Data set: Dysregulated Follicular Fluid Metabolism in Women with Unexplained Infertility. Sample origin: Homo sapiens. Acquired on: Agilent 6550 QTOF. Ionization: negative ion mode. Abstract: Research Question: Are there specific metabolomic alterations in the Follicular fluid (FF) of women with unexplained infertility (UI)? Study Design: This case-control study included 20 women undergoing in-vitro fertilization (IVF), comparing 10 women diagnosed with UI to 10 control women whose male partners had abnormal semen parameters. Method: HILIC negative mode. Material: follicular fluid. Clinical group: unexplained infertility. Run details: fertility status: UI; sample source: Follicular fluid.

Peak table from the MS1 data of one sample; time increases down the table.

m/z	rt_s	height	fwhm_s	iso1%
155.864	1041	4.1e2	15	-
301.949	1041	3.1e2	14	-
166.919	1042	6.6e2	13	-
121.029	1042	5.9e2	29	-
375.900	1042	5.1e2	56	-
256.955	1043	4.9e2	16	-
217.811	1045	5.9e2	30	-
248.038	1045	5.0e2	13	-
228.961	1048	9.2e2	13	-
256.770	1048	4.9e2	7	-
260.787	1048	4.1e2	9	-
258.766	1048	3.9e2	11	-
177.017	1050	4.3e2	22	-
143.866	1050	3.0e2	15	-
261.893	1051	5.8e2	42	-
180.973	1053	5.0e2	11	-
158.976	1055	4.7e2	16	-
232.930	1055	3.9e2	6	-
111.009	1056	4.1e2	14	-
220.809	1059	1.1e3	45	-
257.070	1059	8.7e2	58	-
138.920	1059	5.8e2	78	-
141.868	1059	5.6e2	50	-
216.808	1061	8.9e2	74	-
325.018	1061	5.0e2	69	-
274.051	1061	3.8e2	50	-
270.796	1062	2.9e2	15	-
256.950	1063	5.4e2	21	-
266.803	1063	4.9e2	18	-
331.922	1063	3.0e2	21	-
137.027	1064	4.8e2	12	-
140.917	1064	4.2e2	33	-
258.921	1065	9.9e2	80	-
110.908	1065	3.7e2	12	-
206.823	1065	3.3e2	24	-
155.865	1065	3.2e2	19	-
184.950	1068	8.8e2	36	-
280.938	1068	8.0e2	87	-
177.844	1071	5.4e2	65	-
202.830	1071	5.2e2	11	-
